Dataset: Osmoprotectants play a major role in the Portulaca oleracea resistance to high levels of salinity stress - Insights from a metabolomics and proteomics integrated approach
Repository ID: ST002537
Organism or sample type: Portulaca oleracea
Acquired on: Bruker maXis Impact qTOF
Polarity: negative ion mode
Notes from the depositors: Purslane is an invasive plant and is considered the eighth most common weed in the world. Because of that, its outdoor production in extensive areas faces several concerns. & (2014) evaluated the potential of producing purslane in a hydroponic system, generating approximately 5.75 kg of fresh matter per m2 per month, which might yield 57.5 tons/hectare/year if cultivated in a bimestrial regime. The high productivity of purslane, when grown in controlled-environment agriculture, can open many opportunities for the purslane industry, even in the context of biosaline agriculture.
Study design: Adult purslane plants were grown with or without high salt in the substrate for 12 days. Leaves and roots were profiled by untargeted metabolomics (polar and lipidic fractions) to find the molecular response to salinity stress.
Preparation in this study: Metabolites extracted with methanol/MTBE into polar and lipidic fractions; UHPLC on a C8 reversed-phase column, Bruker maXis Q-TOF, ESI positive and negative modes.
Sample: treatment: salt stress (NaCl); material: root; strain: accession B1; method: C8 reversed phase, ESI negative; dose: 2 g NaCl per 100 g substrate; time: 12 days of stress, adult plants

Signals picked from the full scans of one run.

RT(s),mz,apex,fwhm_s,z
5,656.9,2.2e4,2,-
5,929.8,1.3e3,3,-
5,997.3,1.2e3,2,-
5,658.9,6.6e2,3,-
5,182.0,6.4e2,3,-
5,522.9,1.2e3,4,-
5,250.0,2.6e3,3,-
5,325.2,9.4e2,1,-
5,265.1,7.4e2,2,-
5,963.8,7.3e2,2,-
5,311.2,6.6e2,1,-
6,113.0,7.8e4,4,1
6,894.8,5.5e3,2,1
6,725.9,1.7e3,4,1
6,316.9,9.4e4,4,1
6,384.9,6.7e4,4,1
6,452.9,5.5e4,4,1
6,520.9,4.6e4,4,1
6,181.0,2.0e4,3,-
6,758.9,2.9e3,3,-
6,963.3,1.6e3,3,-
6,759.4,8.0e2,3,-
6,249.0,8.2e4,4,-
6,588.9,4.3e4,4,1
6,996.8,6.3e3,3,1
6,962.8,4.1e3,3,-
6,207.0,2.5e3,4,-
6,793.4,1.8e3,3,-
6,895.3,1.8e3,3,-
6,827.4,1.7e3,3,-
6,997.3,1.2e3,3,-
6,251.0,9.9e2,4,-
7,656.9,2.4e4,2,1
7,792.9,2.1e4,4,1
7,724.9,2.0e4,4,-
7,860.8,1.6e4,3,1
7,928.8,1.0e4,3,-
7,826.9,5.8e3,3,1
7,861.3,2.0e3,3,-
7,179.0,5.5e2,3,-
9,235.9,8.5e2,4,-
12,97.0,9.6e2,34,-
43,235.9,1.3e3,2,-
44,387.9,4.6e3,3,-
44,614.9,1.9e3,4,-
44,615.9,1.3e3,3,-
44,277.0,7.8e2,3,-
45,273.0,4.2e4,4,1
45,386.9,1.0e4,3,-
45,388.9,4.8e3,3,1
45,417.9,9.0e2,2,-
45,159.0,1.2e4,3,1
45,500.9,9.1e3,3,1
45,115.0,6.6e3,4,1
45,502.9,6.0e3,3,1
45,131.0,2.5e3,4,-
45,531.9,8.0e2,2,-
45,730.9,7.2e2,1,-
45,616.9,1.9e3,3,1
45,303.9,1.6e3,4,-
47,235.9,1.2e3,3,-
48,227.0,2.4e3,2,-
48,295.0,2.2e3,1,-
48,362.9,2.5e3,1,-
49,181.0,6.0e3,2,-
49,588.9,3.0e3,3,-
50,316.9,2.4e4,4,-
50,672.9,2.4e3,3,-
50,656.9,1.0e3,2,-
50,249.0,2.9e4,3,-
50,452.9,7.6e3,4,-
50,468.9,7.0e3,3,-
50,520.9,5.5e3,3,-
50,604.9,4.4e3,3,-
50,552.9,3.2e3,3,-
50,824.8,1.3e3,3,-
50,636.8,9.9e2,2,-
50,724.9,5.5e2,2,-
50,196.9,5.4e2,2,-
50,384.9,1.2e4,4,-
50,620.8,2.8e3,3,-
50,740.8,1.8e3,3,-
50,688.8,1.7e3,3,-
50,892.8,1.2e3,2,-
50,808.8,1.2e3,3,-
50,704.8,9.3e2,2,-
50,976.8,9.0e2,1,-
50,840.8,9.0e2,2,-
50,908.8,8.5e2,2,-
50,500.8,6.0e2,2,-
51,113.0,2.8e4,4,1
51,536.9,6.5e3,3,-
51,400.9,6.2e3,4,-
51,264.9,3.9e3,4,-
51,416.9,1.7e3,4,-
51,756.8,1.6e3,3,-
51,772.8,1.0e3,2,-
51,568.8,9.4e2,2,-
51,129.0,7.4e2,1,-
51,332.9,8.0e3,4,-
51,484.9,2.4e3,4,-
51,348.9,1.4e3,3,-
51,250.0,1.1e3,3,-
51,318.0,1.0e3,4,-
51,334.9,7.4e2,2,-
52,207.0,1.3e3,5,-
53,235.9,5.2e2,2,-
54,172.0,1.0e3,1,-
55,104.0,1.9e3,2,-
55,225.1,1.3e3,2,-
55,131.0,1.3e3,1,-
55,179.1,7.2e2,2,-
55,132.0,5.0e3,2,-
55,88.0,1.2e3,3,-
56,145.1,5.0e3,3,-
56,127.1,8.2e2,2,-
56,202.9,7.2e2,2,-
56,333.1,6.3e3,3,1
56,259.0,1.9e3,3,-
56,216.9,1.1e3,2,-
56,79.0,1.8e4,3,-
57,194.9,4.0e3,5,-
57,292.9,2.1e3,2,-
57,176.9,1.4e3,3,-
57,314.9,8.4e2,2,-
58,354.1,1.3e3,2,-
58,242.1,2.3e3,2,-
58,146.0,1.5e3,2,-
59,346.1,1.0e3,2,-
59,187.0,3.9e3,3,-
59,195.1,1.2e3,5,-
60,97.0,3.6e4,5,-
60,99.0,1.3e3,4,-
60,89.0,3.8e4,4,1
60,87.9,3.4e3,4,-
60,103.9,1.0e3,4,-
60,277.0,8.7e2,2,-
61,231.9,2.3e3,4,-
61,209.0,2.0e3,3,-
61,187.9,1.6e3,4,-
61,183.9,4.8e2,2,-
61,371.1,1.5e3,3,-
62,245.0,1.4e3,3,-
62,237.1,7.6e2,2,-
64,223.0,1.1e3,2,-
65,157.0,7.5e2,2,-
67,231.9,6.1e2,2,-
67,185.0,7.4e2,2,-
68,114.1,2.2e3,2,-
70,267.1,6.2e3,2,-
70,565.0,9.4e2,2,-
71,179.1,9.3e3,3,-
71,609.2,8.1e2,1,-
71,521.2,2.8e3,2,-
71,773.2,8.9e2,3,-
71,781.2,8.2e2,3,-
72,439.1,3.9e3,5,-
72,377.1,2.6e3,13,-
72,732.2,9.0e2,2,-
72,341.1,3.1e5,2,1
72,387.1,1.0e5,3,1
72,683.2,1.0e5,2,1
72,730.2,2.0e3,3,-
72,903.3,6.8e2,2,-
72,431.1,1.6e4,5,1
73,440.1,6.2e2,3,-
74,379.1,1.1e3,12,-
75,455.1,7.6e2,11,-
77,484.0,1.5e3,14,-
81,729.2,1.5e3,4,-
81,683.2,1.4e4,4,1
84,475.1,6.6e2,2,-
87,133.0,1.1e4,6,-
87,115.0,3.8e3,5,-
87,289.0,7.4e2,2,-
90,173.0,6.4e2,2,-
91,191.0,2.0e3,6,-
98,281.1,6.5e2,5,-
112,89.0,6.0e2,3,-
151,97.0,6.9e2,5,-
153,87.0,3.0e3,7,-
153,383.0,8.4e2,6,-
154,405.0,2.8e3,8,-
154,193.0,8.2e2,5,-
154,436.0,1.9e3,7,-
154,85.0,1.6e3,7,-
154,131.0,7.6e2,5,-
154,191.0,4.8e4,7,-
154,129.0,1.9e3,7,-
155,173.0,2.1e3,6,-
155,111.0,1.5e4,7,1
156,192.0,2.6e3,7,-
167,203.0,7.8e3,8,1
168,225.0,7.6e2,7,-
239,180.1,8.0e2,10,-
262,97.0,6.5e2,23,-
283,97.0,6.0e2,4,-
364,113.0,7.9e2,84,-
373,314.1,6.0e2,5,-
375,314.1,9.1e2,4,-
375,113.0,7.6e2,9,-
380,425.0,8.2e2,2,-
383,197.0,1.3e3,4,-
387,439.1,7.8e2,2,-
388,153.1,2.7e3,3,-
389,113.0,7.9e2,32,-
392,315.1,2.5e4,4,1
393,209.0,5.8e2,3,-
393,351.1,1.4e3,3,-
393,383.1,1.0e3,7,-
393,631.2,6.5e2,2,-
402,153.1,1.6e3,6,-
402,123.0,8.5e2,2,-
402,298.1,1.2e3,4,-
405,165.0,6.5e2,3,-
410,209.0,5.8e2,2,-
410,409.2,1.5e3,4,-
413,313.1,1.1e3,3,-
416,203.1,6.1e3,4,1
420,409.2,1.0e3,4,-
422,284.1,5.4e3,4,1
445,407.1,1.2e3,3,-
452,207.1,1.8e4,4,1
452,348.1,1.3e4,3,1
452,304.1,4.1e3,4,1
452,416.1,1.7e3,5,-
455,149.0,6.2e2,2,-
468,355.1,1.5e3,4,-
468,121.0,1.4e3,9,-
471,165.0,1.4e3,10,-
474,431.2,1.0e3,3,-
477,179.0,1.3e3,5,-
520,206.1,1.9e3,5,-
527,581.2,1.0e3,4,-
535,521.2,2.1e3,4,-
536,522.2,7.9e2,3,-
540,245.1,7.6e2,3,-
544,328.1,1.8e3,4,-
545,310.1,8.5e2,3,-
548,175.0,5.3e2,2,-
572,359.1,1.0e3,4,-
577,187.1,1.4e3,4,-
582,337.1,5.3e2,2,-
585,175.0,6.8e2,4,-
596,175.0,5.8e2,4,-
600,235.9,5.2e2,3,-
604,175.0,6.0e2,3,-
620,175.0,6.7e2,5,-
624,235.9,7.4e2,2,-
627,263.1,8.2e2,3,-
628,175.0,6.8e2,3,-
629,241.1,4.0e3,5,1
640,175.0,6.4e2,5,-
640,235.9,8.4e2,20,-
648,175.0,6.2e2,2,-
657,175.0,6.9e2,5,-
660,235.9,7.4e2,12,-
661,116.9,7.5e2,3,-
664,175.0,7.0e2,13,-
666,116.9,6.1e2,4,-
666,235.9,6.2e2,2,-
671,235.9,7.5e2,2,-
672,355.2,7.6e2,3,-
677,175.0,7.1e2,4,-
695,242.2,3.1e3,6,-
697,190.9,6.0e2,6,-
702,329.2,7.7e2,4,-
706,175.0,6.5e2,4,-
716,175.0,5.6e2,5,-
719,235.9,8.9e2,64,-
719,146.9,5.0e2,4,-
728,190.9,8.0e2,3,-
732,190.9,8.4e2,3,-
742,297.2,1.9e3,24,-
744,190.9,8.4e2,8,-
744,235.9,9.2e2,32,-
751,190.9,8.0e2,7,-
753,221.1,7.3e2,3,-
762,175.0,6.6e2,7,-
764,146.9,5.3e2,4,-
766,115.9,9.2e2,8,-
768,326.2,6.2e2,4,-
769,243.2,7.0e2,2,-
779,175.0,7.0e2,9,-
784,190.9,7.2e2,13,-
784,146.9,6.9e2,2,-
786,297.2,8.4e2,6,-
786,175.0,7.0e2,7,-
789,117.9,7.9e2,7,-
791,235.9,5.6e2,2,-
791,190.9,7.8e2,5,-
794,233.2,7.2e2,1,-
795,277.1,6.2e3,4,1
795,321.1,3.7e4,4,1
795,389.1,2.0e3,5,-
796,421.1,7.9e2,4,-
796,297.2,8.7e2,11,-
797,190.9,7.1e2,6,-
798,99.9,5.9e2,9,-
799,312.2,6.4e2,7,-
811,190.9,6.8e2,3,-
817,411.1,6.5e2,1,-
817,277.1,1.6e3,5,-
818,321.1,2.7e4,5,1
818,389.1,2.0e3,5,-
818,461.1,5.9e2,2,-
818,309.2,1.2e3,16,-
821,89.0,7.1e2,7,-
825,192.9,7.5e2,2,-
827,297.2,7.8e2,35,-
834,90.9,8.2e2,8,-
837,216.9,5.7e2,3,-
839,311.2,2.0e4,57,-
840,411.1,7.8e2,4,-
840,326.2,6.7e2,2,-
840,379.2,1.1e3,23,-
840,90.9,7.8e2,4,-
842,312.2,3.2e3,35,-
842,114.9,8.1e2,2,-
842,190.9,6.2e2,6,-
845,313.2,1.1e3,51,-
845,192.9,8.9e2,15,-
845,326.2,5.6e2,4,-
848,90.9,5.7e2,2,-
852,297.2,8.4e2,2,-
852,427.1,7.5e2,7,-
853,216.9,7.9e2,2,-
853,491.0,7.4e2,3,-
853,233.2,6.9e2,3,-
853,411.1,2.1e3,10,-
853,461.1,1.7e3,8,1
853,121.0,9.8e2,7,-
854,321.1,2.7e5,5,1
854,277.1,7.7e4,5,1
854,421.1,9.5e3,4,1
854,665.3,2.5e3,4,1
855,389.1,1.5e3,7,-
858,297.2,7.8e2,5,-
862,326.2,6.2e2,2,-
865,146.9,8.2e2,24,-
871,326.2,6.9e2,4,-
871,216.9,5.6e2,4,-
874,90.9,1.1e3,51,-
875,379.2,9.8e2,35,-
876,340.9,6.2e2,2,-
878,184.9,6.8e2,4,-
881,291.2,3.2e3,6,-
882,359.1,7.0e2,4,-
883,118.9,7.5e2,8,-
883,192.9,1.2e3,45,-
884,407.2,6.4e2,2,-
885,313.2,7.1e2,6,-
888,184.9,8.2e2,4,-
888,353.2,6.6e2,4,-
891,216.9,7.2e2,3,-
891,353.2,7.4e2,6,-
892,118.9,6.4e2,2,-
893,146.9,7.1e2,6,-
895,326.2,6.6e2,5,-
895,277.1,3.0e3,9,-
896,216.9,6.6e2,2,-
898,184.9,6.5e2,4,-
898,117.9,2.1e3,88,-
899,453.1,5.8e2,1,-
899,113.9,6.6e2,4,-
900,373.2,4.9e3,8,-
900,353.2,5.7e2,3,-
900,261.2,5.7e2,4,-
901,305.2,3.4e4,6,1
901,445.1,1.0e3,7,-
902,374.2,1.0e3,8,-
903,100.9,6.4e2,5,-
903,216.9,7.0e2,8,-
905,84.0,6.9e2,12,-
907,256.8,5.8e2,6,-
910,118.9,6.0e2,5,-
914,319.2,2.3e3,7,-
914,299.3,9.4e2,9,-
914,387.2,6.4e2,3,-
915,192.9,8.8e2,13,-
915,249.0,5.9e2,2,-
916,184.9,9.3e2,15,-
917,118.9,7.1e2,2,-
919,249.0,8.4e2,5,-
921,200.9,6.7e2,10,-
923,132.9,2.6e3,61,-
924,434.3,6.2e2,5,-
924,116.9,2.0e4,99,-
928,181.0,6.5e2,4,-
932,200.9,7.8e2,15,-
933,212.9,6.2e2,10,-
934,339.2,8.7e3,134,1
934,157.0,5.2e2,2,-
934,505.3,6.7e2,6,-
935,115.9,4.0e4,69,-
935,114.9,9.5e2,92,-
937,312.8,8.0e2,9,-
937,160.9,7.2e2,15,-
939,459.3,6.3e2,3,-
942,184.9,6.5e2,3,-
